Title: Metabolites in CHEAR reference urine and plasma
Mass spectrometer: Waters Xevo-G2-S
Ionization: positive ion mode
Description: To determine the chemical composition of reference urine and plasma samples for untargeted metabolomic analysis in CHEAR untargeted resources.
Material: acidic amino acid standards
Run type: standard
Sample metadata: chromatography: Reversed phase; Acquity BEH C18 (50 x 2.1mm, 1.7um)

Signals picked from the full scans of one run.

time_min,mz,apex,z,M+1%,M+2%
5.33,154.066,3.1e3,-,-,-
5.33,156.082,2.1e3,-,-,-
5.33,115.055,1.8e3,-,-,-
5.35,381.083,2.1e3,-,-,-
5.35,128.063,1.6e3,-,-,-
5.35,211.115,1.2e3,-,-,-
5.36,363.098,6.1e3,-,-,-
5.38,200.107,5.8e3,-,-,-
5.38,122.554,1.4e3,-,-,-
5.38,229.134,1.4e3,-,-,-
5.40,501.107,3.2e3,-,-,-
5.40,270.036,2.1e3,1,26,-
5.40,259.027,1.2e3,-,-,-
5.41,137.984,2.1e3,-,-,-
5.43,279.090,3.5e3,-,-,-
5.43,182.985,2.5e3,-,-,-
5.43,178.120,1.5e3,-,-,-
5.43,110.021,1.4e3,-,-,-
5.43,275.056,1.2e3,-,-,-
5.45,143.998,1.1e3,-,-,-
5.48,168.078,3.4e3,-,-,-
5.48,211.129,1.8e3,-,-,-
5.48,170.094,1.7e3,-,-,-
5.48,155.075,1.5e3,-,-,-
5.48,337.152,1.4e3,-,-,-
5.50,349.119,2.4e5,1,21,-
5.50,335.139,5.4e4,-,-,-
5.50,357.121,9.0e3,-,-,-
5.50,394.176,8.3e3,-,-,-
5.50,393.082,6.5e3,-,-,-
5.50,351.100,4.1e3,-,-,-
5.50,290.021,3.5e3,-,-,-
5.50,128.064,2.3e3,-,-,-
5.50,337.139,2.1e3,-,-,-
5.50,115.056,1.4e3,-,-,-
5.51,290.025,3.6e3,-,-,-
5.51,154.069,1.7e3,-,-,-
5.51,272.028,1.4e3,-,-,-
5.51,110.017,1.2e3,-,-,-
5.53,137.988,3.9e3,-,-,-
5.53,251.056,1.5e3,-,-,-
5.55,519.073,3.2e3,-,-,-
5.55,253.075,2.6e3,-,-,-
5.55,158.960,2.6e3,-,-,-
5.55,296.024,2.5e3,-,-,-
5.55,521.073,1.8e3,-,-,-
5.57,286.027,1.3e4,-,-,-
5.57,237.043,3.6e3,1,21,-
5.57,296.030,2.5e3,-,-,-
5.57,519.084,2.2e3,-,-,-
5.57,572.058,1.3e3,-,-,-
5.58,182.988,2.2e3,-,-,-
5.60,351.134,2.0e5,1,20,-
5.60,395.101,4.3e3,-,-,-
5.60,405.086,4.0e3,-,-,-
5.60,122.549,1.9e3,-,-,-
5.60,157.088,1.4e3,-,-,-
5.60,275.054,1.2e3,-,-,-
5.62,383.105,4.7e4,1,21,-
5.62,352.119,5.8e3,-,-,-
5.64,271.025,7.1e3,-,-,-
5.64,519.062,3.1e3,-,-,-
5.66,365.117,5.8e3,-,-,-
5.66,228.196,3.2e3,-,-,-
5.66,312.002,1.2e3,-,-,-
5.67,279.092,1.7e4,-,-,-
5.67,572.042,1.1e3,-,-,-
5.69,443.174,7.0e4,1,7,8
5.69,442.168,1.0e4,-,-,-
5.69,573.046,3.5e3,-,-,-
5.71,465.160,9.0e3,-,-,-
5.71,519.082,2.5e3,1,37,-
5.71,272.030,2.0e3,-,-,-
5.72,269.025,1.8e4,-,-,-
5.72,253.071,2.4e3,-,-,-
5.72,158.969,1.2e3,-,-,-
5.74,286.028,1.8e4,1,14,-
5.74,571.047,4.1e3,-,-,-
5.74,530.002,1.8e3,-,-,-
5.76,519.091,1.8e3,-,-,-
5.77,349.159,1.1e4,-,-,-
5.77,557.020,4.7e3,-,-,-
5.77,290.023,3.4e3,-,-,-
5.77,350.158,2.4e3,1,27,-
5.79,555.051,2.3e4,1,30,69
5.79,274.053,7.1e3,-,-,-
5.79,274.035,2.6e3,-,-,-
5.79,521.063,1.2e3,-,-,-
5.81,559.048,4.2e3,1,31,13
5.81,528.002,2.4e3,-,-,-
5.81,111.022,1.3e3,-,-,-
5.81,556.022,1.3e3,-,-,-
5.81,311.997,1.2e3,-,-,-
5.82,528.008,2.4e3,1,23,-
5.82,122.544,1.8e3,-,-,-
5.82,530.016,1.3e3,-,-,-
5.82,556.089,1.2e3,-,-,-
5.84,167.013,7.9e3,1,8,-
5.84,573.049,2.4e3,-,-,-
5.84,178.127,1.3e3,-,-,-
5.86,421.111,9.0e3,1,18,-
5.86,182.985,2.4e3,-,-,-
5.86,571.039,1.2e3,-,-,-
5.86,501.090,1.2e3,-,-,-
5.87,399.134,2.6e5,1,24,-
5.87,274.273,2.9e4,-,-,-
5.87,379.128,2.4e4,-,-,-
5.89,763.280,7.4e3,-,-,-
5.89,350.125,3.4e3,-,-,-
5.91,557.049,9.6e3,-,-,-
5.91,270.033,4.6e3,-,-,-
5.91,211.124,2.6e3,-,-,-
5.91,170.097,2.4e3,-,-,-
5.91,154.065,2.3e3,-,-,-
5.91,155.072,1.4e3,-,-,-
5.91,102.535,1.2e3,-,-,-
5.93,279.115,3.6e5,-,-,-
5.93,365.150,2.9e5,1,21,6
5.93,157.088,1.0e4,-,-,-
5.93,264.091,7.4e3,1,24,-
5.93,409.114,7.3e3,-,-,-
5.93,367.134,6.8e3,1,18,-
5.93,156.079,5.7e3,-,-,-
5.93,128.062,5.3e3,-,-,-
5.93,168.080,4.1e3,1,22,21
5.93,115.055,4.0e3,-,-,-
5.93,282.117,2.3e3,-,-,-
5.93,154.073,1.8e3,-,-,-
5.93,731.289,1.7e3,-,-,-
5.93,409.085,1.2e3,-,-,-
5.93,111.019,1.2e3,-,-,-
5.93,751.305,1.2e3,-,-,-
5.95,330.124,1.3e4,-,-,-
5.96,541.033,1.1e3,-,-,-
5.98,349.155,1.8e5,-,-,-
5.98,394.212,2.0e4,-,-,-
5.98,236.060,4.4e3,-,-,-
5.98,557.076,3.3e3,1,28,-
5.98,291.117,2.8e3,-,-,-
5.98,558.051,2.1e3,-,-,-
5.98,158.958,1.7e3,-,-,-
6.00,371.137,4.4e4,-,-,-
6.00,251.079,1.8e3,-,-,-
6.03,421.313,2.4e5,1,24,-
6.03,376.256,1.5e5,-,-,-
6.03,398.237,6.3e4,1,23,-
6.03,773.488,1.2e4,-,-,-
6.03,773.452,7.2e3,-,-,-
6.03,393.284,5.2e3,-,-,-
6.03,182.982,2.5e3,-,-,-
6.05,158.962,2.0e3,-,-,-
6.07,251.059,2.5e4,-,-,-
6.07,157.087,2.6e3,-,-,-
6.08,266.083,1.6e5,-,-,-
6.10,353.089,4.4e3,2,32,-
6.10,705.166,3.3e3,1,28,15
6.10,178.120,1.7e3,-,-,-
6.12,319.109,3.2e4,1,16,-
6.12,341.091,1.0e4,-,-,-
6.12,364.166,5.3e3,-,-,-
6.12,338.078,1.5e3,-,-,-
6.12,312.002,1.3e3,-,-,-
6.12,144.981,1.3e3,-,-,-
6.13,365.143,2.7e3,-,-,-
6.13,279.116,2.5e3,-,-,-
6.13,395.146,1.8e3,-,-,-
6.13,733.122,1.3e3,-,-,-
6.15,346.084,5.2e3,-,-,-
6.15,689.138,4.6e3,1,34,18
6.15,253.071,3.3e3,1,16,-
6.15,394.131,1.4e3,-,-,-
6.17,345.088,3.1e4,-,-,-
6.17,689.169,1.8e4,-,-,-
6.17,555.046,3.7e3,-,-,-
6.17,111.022,1.8e3,-,-,-
6.17,711.187,1.6e3,-,-,-
6.17,338.084,1.5e3,-,-,-
6.17,194.117,1.5e3,-,-,-
6.17,711.118,1.5e3,1,69,-
6.17,172.111,1.3e3,-,-,-
6.18,711.152,5.4e3,1,32,-
6.18,296.030,3.5e3,-,-,-
6.18,346.107,1.8e3,-,-,-
6.18,733.107,1.2e3,-,-,-
6.18,733.145,1.2e3,-,-,-
6.20,271.024,2.4e3,-,-,-
6.22,471.073,1.9e3,1,40,-
6.24,471.095,1.0e4,1,28,-
6.24,493.082,2.4e3,1,25,-
6.27,253.068,3.7e3,-,-,-
6.29,286.029,1.4e4,-,-,-
6.29,279.090,7.4e3,-,-,-
6.29,288.025,5.1e3,1,17,-
6.31,403.127,6.4e4,-,-,-
6.31,555.054,2.9e3,-,-,-
6.31,229.140,2.7e3,-,-,-
6.31,211.124,2.6e3,-,-,-
6.31,144.984,2.0e3,-,-,-
6.32,448.186,2.8e4,-,-,-
6.32,404.153,2.8e3,-,-,-
6.32,168.081,2.4e3,-,-,-
6.32,154.064,2.2e3,-,-,-
6.32,271.004,1.6e3,-,-,-
6.32,172.114,1.6e3,-,-,-
6.32,259.026,1.2e3,-,-,-
6.34,237.044,5.9e3,-,-,-
6.34,705.170,3.0e3,1,30,16
6.34,321.091,1.1e3,-,-,-
6.36,360.177,7.9e3,-,-,-
6.36,338.107,4.9e3,-,-,-
6.36,353.074,2.1e3,-,-,-
6.36,353.097,1.7e3,-,-,-
6.37,337.102,1.2e4,-,-,-
6.37,229.137,3.3e3,-,-,-
6.37,386.155,2.6e3,-,-,-
6.39,368.078,1.8e3,-,-,-
6.39,338.095,1.4e3,-,-,-
6.41,415.240,5.3e3,-,-,-
6.41,178.123,2.2e3,-,-,-
6.41,735.157,1.3e3,-,-,-
6.43,241.176,1.2e4,-,-,-
6.43,274.066,2.0e3,-,-,-
6.43,288.920,1.4e3,-,-,-
6.44,288.022,2.4e3,-,-,-
6.44,272.021,2.0e3,-,-,-
6.44,280.094,1.9e3,-,-,-
6.46,307.145,1.6e4,-,-,-
6.46,256.018,1.2e4,-,-,-
6.46,393.146,1.7e3,-,-,-
6.46,257.018,1.7e3,-,-,-
6.48,707.163,5.9e3,-,-,-
6.48,709.132,4.5e3,1,20,-
6.48,708.093,2.5e3,-,-,-
6.48,347.061,2.4e3,-,-,-
6.49,354.068,4.5e4,2,25,-
6.49,355.065,1.3e4,1,12,-
6.49,354.590,3.8e3,-,-,-
6.49,751.095,2.5e3,-,-,-
6.49,773.082,1.4e3,-,-,-
6.51,707.130,1.6e4,-,-,-
6.51,729.108,4.6e3,1,38,21
6.51,355.575,2.0e3,-,-,-
6.57,707.099,3.3e3,-,-,-
6.57,270.018,2.5e3,-,-,-
6.58,370.108,1.1e4,1,25,-
6.58,102.035,8.3e3,-,-,-
6.58,125.987,5.3e3,-,-,-
6.60,167.013,9.1e3,1,5,-
6.60,418.149,3.8e3,-,-,-
6.60,671.164,1.6e3,-,-,-
6.60,557.047,1.2e3,-,-,-
6.60,371.125,1.2e3,-,-,-
6.62,118.091,2.0e3,-,-,-
6.63,243.132,1.7e3,-,-,-
6.65,143.997,1.2e3,-,-,-
6.67,172.114,1.6e3,-,-,-
6.67,144.989,1.4e3,-,-,-
6.68,253.071,3.6e3,-,-,-
6.68,118.087,3.2e3,-,-,-
6.68,708.125,1.8e3,1,61,-
6.68,336.587,1.3e3,-,-,-
6.68,112.020,1.2e3,-,-,-
6.70,110.021,2.2e3,-,-,-
6.72,274.047,7.9e3,-,-,-
6.73,254.063,1.4e5,1,14,-
6.73,239.039,2.5e4,-,-,-
6.73,122.548,4.4e3,-,-,-
6.73,154.068,2.4e3,-,-,-
6.75,160.087,2.3e3,-,-,-
6.75,131.535,1.2e3,-,-,-
6.77,354.072,3.7e3,-,-,-
6.77,139.988,2.9e3,-,-,-
6.79,501.124,1.5e3,-,-,-
6.79,146.979,1.5e3,-,-,-
6.80,237.046,4.0e3,-,-,-
6.80,229.140,2.8e3,-,-,-
6.80,443.204,2.7e3,-,-,-
6.80,172.110,1.5e3,-,-,-
6.80,141.982,1.2e3,-,-,-
6.82,296.031,3.7e3,-,-,-
6.82,290.020,1.5e3,-,-,-
6.82,501.106,1.4e3,1,30,-
6.84,388.213,5.5e3,-,-,-
6.84,290.030,1.3e3,-,-,-
6.86,377.201,9.8e3,-,-,-
6.86,366.132,6.2e3,-,-,-
6.86,355.215,5.4e3,-,-,-
6.86,537.050,1.3e3,-,-,-
6.86,157.088,1.2e3,-,-,-
6.86,238.049,1.1e3,-,-,-
6.87,270.035,5.0e6,1,13,36
6.87,255.011,4.1e5,1,13,37
6.87,269.026,1.3e5,-,-,-
6.87,154.066,8.6e4,-,-,-
6.87,191.050,8.2e4,1,14,30
6.87,274.028,8.0e4,1,13,-
6.87,286.028,3.8e4,-,-,-
6.87,365.134,3.5e4,-,-,-
6.87,168.081,3.5e4,1,20,-
6.87,155.072,3.5e4,-,-,-
6.87,149.016,2.7e4,-,-,-
6.87,197.107,2.2e4,1,15,-
6.87,128.063,2.2e4,1,16,6
6.87,115.055,2.0e4,1,12,4
6.87,190.042,1.9e4,-,-,-
6.87,156.080,1.6e4,-,-,-
6.87,162.023,1.3e4,1,11,37
6.87,272.159,1.2e4,-,-,-
6.87,519.080,9.3e3,-,-,-
6.87,151.013,8.6e3,-,-,-
6.87,127.055,7.8e3,-,-,-
6.87,272.072,7.7e3,-,-,-
6.87,170.096,7.7e3,-,-,-
6.87,259.003,7.0e3,-,-,-
6.87,126.047,7.0e3,-,-,-
6.87,141.057,6.7e3,-,-,-
6.87,574.026,5.3e3,-,-,-
6.87,167.073,3.7e3,-,-,-
6.87,140.052,3.4e3,-,-,-
6.87,539.045,3.1e3,-,-,-
6.87,145.064,3.0e3,-,-,-
6.87,153.059,2.6e3,-,-,-
6.87,355.229,2.4e3,-,-,-
6.87,144.081,2.3e3,-,-,-
6.87,557.048,2.1e3,-,-,-
6.87,176.027,1.9e3,-,-,-
6.87,118.068,1.9e3,-,-,-
6.87,188.021,1.8e3,-,-,-
6.87,166.065,1.6e3,-,-,-
6.87,139.056,1.4e3,-,-,-
6.87,203.038,1.3e3,-,-,-
6.89,171.104,5.0e3,-,-,-
6.89,140.048,4.5e3,-,-,-
6.89,172.075,4.2e3,-,-,-
6.89,271.993,3.9e3,-,-,-
6.89,220.043,3.7e3,-,-,-
6.89,211.117,2.3e3,-,-,-
6.89,113.039,1.8e3,-,-,-
6.89,254.004,1.8e3,-,-,-
6.89,219.049,1.6e3,-,-,-
6.89,275.051,1.4e3,-,-,-
6.91,271.968,1.8e3,-,-,-
6.91,142.067,1.2e3,-,-,-
6.91,172.106,1.2e3,-,-,-
6.91,235.056,1.2e3,-,-,-
6.91,143.995,1.2e3,-,-,-
6.93,388.063,6.5e4,1,14,-
6.93,648.180,4.1e4,1,46,10
6.93,670.159,1.2e4,-,-,-
6.93,650.161,3.7e3,-,-,-
6.93,670.193,2.6e3,-,-,-
6.94,465.254,2.4e4,1,15,-
6.94,488.333,6.5e3,1,29,-
6.94,324.592,5.0e3,-,-,-
6.94,670.131,2.9e3,-,-,-
6.94,472.304,2.3e3,-,-,-
6.96,399.248,1.2e6,1,19,3
6.96,421.230,5.9e5,-,-,-
6.96,819.469,5.0e5,1,37,-
6.96,444.305,2.5e5,1,24,3
6.96,299.160,3.6e4,1,9,-
6.96,423.234,1.7e4,-,-,-
6.96,437.205,1.2e4,1,21,-
6.96,821.430,1.1e4,-,-,-
6.96,822.481,9.0e3,-,-,-
6.96,483.197,6.6e3,-,-,-
6.96,821.532,4.2e3,-,-,-
6.96,305.990,3.7e3,-,-,-
6.96,98.983,1.9e3,-,-,-
6.96,332.316,1.3e3,-,-,-
6.96,98.990,1.1e3,-,-,-
6.98,472.336,1.9e4,-,-,-
6.98,437.184,3.3e3,-,-,-
6.98,487.346,2.5e3,-,-,-
6.98,473.348,2.0e3,-,-,-
6.99,335.120,5.3e3,-,-,-
6.99,337.110,1.2e3,-,-,-
7.01,358.201,3.8e3,1,17,-
7.01,217.055,1.4e3,-,-,-
7.01,288.923,1.3e3,-,-,-
7.01,184.985,1.2e3,-,-,-
7.03,301.140,1.8e3,-,-,-
7.03,229.134,1.4e3,-,-,-
7.03,171.102,1.4e3,-,-,-
7.04,365.130,2.0e3,-,-,-
7.08,192.049,2.5e3,-,-,-
7.08,182.984,1.8e3,-,-,-
7.09,280.100,1.9e3,-,-,-
7.09,365.137,1.7e3,-,-,-
7.09,269.980,1.6e3,-,-,-
7.11,520.349,1.6e3,-,-,-
7.13,253.071,2.0e3,-,-,-
7.13,137.988,1.4e3,-,-,-
7.13,226.955,1.2e3,-,-,-
7.17,197.109,2.0e3,-,-,-
7.18,160.088,3.4e3,-,-,-
7.18,237.045,2.0e3,-,-,-
7.18,337.093,1.5e3,-,-,-
7.18,110.021,1.5e3,-,-,-
7.18,290.026,1.2e3,-,-,-
